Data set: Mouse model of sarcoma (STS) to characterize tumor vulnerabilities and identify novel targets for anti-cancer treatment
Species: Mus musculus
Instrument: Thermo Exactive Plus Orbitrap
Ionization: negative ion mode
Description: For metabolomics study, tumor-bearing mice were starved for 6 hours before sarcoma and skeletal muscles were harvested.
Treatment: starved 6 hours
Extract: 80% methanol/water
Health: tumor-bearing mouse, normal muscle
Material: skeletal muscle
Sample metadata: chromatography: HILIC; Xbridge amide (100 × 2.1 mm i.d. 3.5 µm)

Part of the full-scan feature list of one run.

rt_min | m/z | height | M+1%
9.47 | 370.973 | 1.0e5 | -
9.47 | 164.978 | 1.0e5 | -
9.47 | 166.994 | 8.3e4 | -
9.47 | 369.981 | 8.1e4 | -
9.47 | 436.965 | 4.8e4 | -
9.47 | 448.005 | 4.6e4 | -
9.47 | 486.974 | 3.9e4 | -
9.47 | 246.959 | 3.4e4 | -
9.47 | 362.972 | 2.9e4 | -
9.47 | 435.952 | 2.8e4 | -
9.47 | 405.025 | 2.8e4 | -
9.47 | 385.955 | 2.7e4 | -
9.47 | 280.985 | 2.6e4 | -
9.47 | 394.934 | 2.6e4 | -
9.47 | 112.986 | 2.5e4 | -
9.47 | 580.906 | 2.3e4 | -
9.49 | 299.006 | 2.8e5 | -
9.49 | 232.966 | 1.9e5 | -
9.49 | 283.029 | 1.3e5 | 19
9.49 | 258.987 | 1.1e5 | -
9.49 | 392.938 | 1.1e5 | -
9.49 | 354.962 | 7.1e4 | -
9.49 | 482.928 | 6.6e4 | -
9.49 | 280.969 | 5.9e4 | -
9.49 | 410.965 | 5.0e4 | -
9.49 | 426.938 | 4.5e4 | -
9.49 | 458.910 | 4.1e4 | -
9.49 | 323.021 | 3.6e4 | -
9.49 | 548.899 | 3.2e4 | -
9.49 | 320.914 | 3.0e4 | -
9.49 | 402.918 | 2.9e4 | -
9.49 | 268.942 | 2.8e4 | -
9.49 | 353.949 | 2.5e4 | -
9.49 | 344.937 | 2.3e4 | -
9.49 | 238.958 | 2.2e4 | -
9.49 | 312.931 | 1.9e4 | -
9.49 | 378.962 | 1.9e4 | -
9.49 | 306.919 | 1.9e4 | -
9.51 | 141.012 | 2.4e5 | -
9.51 | 368.920 | 1.7e5 | -
9.51 | 310.935 | 1.3e5 | -
9.51 | 360.972 | 1.1e5 | -
9.51 | 272.958 | 7.9e4 | -
9.51 | 408.912 | 6.3e4 | -
9.51 | 490.915 | 5.2e4 | -
9.51 | 400.925 | 4.9e4 | -
9.51 | 322.968 | 4.8e4 | -
9.51 | 338.930 | 3.8e4 | -
9.51 | 263.097 | 3.6e4 | -
9.51 | 404.971 | 3.2e4 | -
9.51 | 527.970 | 3.1e4 | -
9.51 | 452.939 | 2.7e4 | -
9.51 | 420.933 | 2.7e4 | -
9.51 | 370.935 | 2.4e4 | -
9.51 | 498.902 | 2.0e4 | -
9.51 | 588.893 | 2.0e4 | -
9.51 | 378.946 | 2.0e4 | -
9.51 | 126.056 | 1.7e4 | -
9.51 | 243.997 | 1.7e4 | -
9.54 | 172.958 | 3.1e5 | -
9.54 | 256.996 | 1.2e5 | -
9.54 | 326.909 | 8.4e4 | -
9.54 | 240.947 | 6.9e4 | -
9.54 | 248.940 | 6.2e4 | -
9.54 | 196.994 | 6.0e4 | -
9.54 | 294.904 | 5.6e4 | -
9.54 | 376.907 | 4.9e4 | -
9.54 | 241.018 | 4.7e4 | -
9.54 | 296.943 | 3.8e4 | -
9.54 | 142.975 | 3.8e4 | -
9.54 | 156.954 | 3.4e4 | -
9.54 | 466.897 | 3.3e4 | -
9.54 | 356.964 | 2.7e4 | -
9.54 | 474.884 | 2.6e4 | -
9.54 | 256.927 | 2.4e4 | -
9.54 | 288.915 | 2.3e4 | -
9.54 | 424.886 | 2.1e4 | -
9.54 | 303.951 | 2.1e4 | -
9.54 | 195.089 | 1.9e4 | -
9.54 | 164.956 | 1.8e4 | -
9.54 | 137.036 | 1.5e4 | -
9.54 | 198.981 | 1.5e4 | -
9.54 | 137.025 | 1.4e4 | -
9.56 | 124.007 | 3.6e5 | -
9.56 | 188.939 | 3.4e5 | -
9.56 | 228.932 | 2.0e5 | -
9.56 | 286.917 | 2.0e5 | -
9.56 | 154.947 | 1.7e5 | -
9.56 | 182.989 | 1.7e5 | -
9.56 | 239.115 | 1.6e5 | 13
9.56 | 162.960 | 1.4e5 | -
9.56 | 198.966 | 1.1e5 | -
9.56 | 176.044 | 8.6e4 | -
9.56 | 206.950 | 8.0e4 | -
9.56 | 122.968 | 7.4e4 | -
9.56 | 190.955 | 6.7e4 | -
9.56 | 214.940 | 6.7e4 | -
9.56 | 310.878 | 6.3e4 | -
9.56 | 202.120 | 5.8e4 | -
9.56 | 175.025 | 5.1e4 | -
9.56 | 171.007 | 4.2e4 | -
9.56 | 224.916 | 4.1e4 | -
9.56 | 294.961 | 4.0e4 | -
9.56 | 384.894 | 4.0e4 | -
9.56 | 334.897 | 3.6e4 | -
9.56 | 345.215 | 3.5e4 | -
9.56 | 177.983 | 3.4e4 | -
9.56 | 168.078 | 3.3e4 | -
9.56 | 173.957 | 3.2e4 | -
9.56 | 178.980 | 3.2e4 | -
9.56 | 114.936 | 3.1e4 | -
9.56 | 246.063 | 3.0e4 | -
9.56 | 392.881 | 2.9e4 | -
9.56 | 256.921 | 2.7e4 | -
9.56 | 288.932 | 2.5e4 | -
9.56 | 400.868 | 2.2e4 | -
9.56 | 162.968 | 2.1e4 | -
9.56 | 158.944 | 2.1e4 | -
9.56 | 314.906 | 2.0e4 | -
9.56 | 362.931 | 2.0e4 | -
9.56 | 158.995 | 2.0e4 | -
9.56 | 362.960 | 1.8e4 | -
9.56 | 272.901 | 1.8e4 | -
9.56 | 159.010 | 1.7e4 | -
9.56 | 118.952 | 1.7e4 | -
9.56 | 172.143 | 1.5e4 | -
9.56 | 354.905 | 1.4e4 | -
9.56 | 304.946 | 1.4e4 | -
9.56 | 226.103 | 1.3e4 | -
9.56 | 238.911 | 1.2e4 | -
9.56 | 262.929 | 1.1e4 | -
9.58 | 318.922 | 7.4e4 | -
9.58 | 216.929 | 5.2e4 | -
9.58 | 180.952 | 4.9e4 | -
9.58 | 369.022 | 3.5e4 | -
9.58 | 281.108 | 3.4e4 | -
9.58 | 350.871 | 3.2e4 | -
9.58 | 178.934 | 2.6e4 | -
9.58 | 342.883 | 2.5e4 | -
9.58 | 280.957 | 2.4e4 | -
9.58 | 206.929 | 2.0e4 | -
9.58 | 206.912 | 2.0e4 | -
9.58 | 354.973 | 2.0e4 | -
9.58 | 432.874 | 1.9e4 | -
9.58 | 280.927 | 1.7e4 | -
9.58 | 408.855 | 1.5e4 | -
9.58 | 254.932 | 1.2e4 | -
9.58 | 212.958 | 1.1e4 | -
9.58 | 264.908 | 1.0e4 | -
9.60 | 204.913 | 2.9e5 | -
9.60 | 244.906 | 1.3e5 | -
9.60 | 240.964 | 5.5e4 | -
9.60 | 236.919 | 5.5e4 | -
9.60 | 302.891 | 5.4e4 | -
9.60 | 144.975 | 4.4e4 | -
9.60 | 263.476 | 3.7e4 | -
9.60 | 100.986 | 2.8e4 | -
9.60 | 216.976 | 2.1e4 | -
9.60 | 168.991 | 1.6e4 | -
9.60 | 232.950 | 1.4e4 | -
9.60 | 196.929 | 1.2e4 | -
9.60 | 230.126 | 1.1e4 | -
9.62 | 134.973 | 9.3e4 | -
9.62 | 138.942 | 4.5e4 | -
9.62 | 194.947 | 3.4e4 | -
9.62 | 172.929 | 2.8e4 | -
9.62 | 240.890 | 2.7e4 | -
9.62 | 416.842 | 1.8e4 | -
9.62 | 314.980 | 1.6e4 | -
9.62 | 238.901 | 1.1e4 | -
9.65 | 125.043 | 2.9e4 | -
9.65 | 136.962 | 9.6e3 | -
9.65 | 472.808 | 8.4e3 | -
9.67 | 260.880 | 4.6e4 | -
9.67 | 198.962 | 3.5e4 | -
9.67 | 432.817 | 1.9e4 | -
9.67 | 134.926 | 1.5e4 | -
9.67 | 242.080 | 1.3e4 | -
9.67 | 174.918 | 1.2e4 | -
9.67 | 114.926 | 1.0e4 | -
9.67 | 424.829 | 1.0e4 | -
9.67 | 196.926 | 8.5e3 | -
9.67 | 318.865 | 7.8e3 | -
9.70 | 110.072 | 1.3e5 | -
9.70 | 220.887 | 1.0e5 | -
9.70 | 160.949 | 6.8e4 | -
9.70 | 145.062 | 3.5e4 | -
9.70 | 326.852 | 3.2e4 | -
9.70 | 256.938 | 2.6e4 | -
9.70 | 376.946 | 2.2e4 | -
9.70 | 366.845 | 2.0e4 | -
9.70 | 236.861 | 1.7e4 | -
9.70 | 192.018 | 1.7e4 | -
9.70 | 222.885 | 1.6e4 | -
9.70 | 255.075 | 1.3e4 | -
9.70 | 230.914 | 1.0e4 | -
9.72 | 338.989 | 3.1e5 | -
9.72 | 426.023 | 1.8e5 | 11
9.72 | 625.189 | 1.0e5 | 25
9.72 | 140.012 | 7.8e4 | -
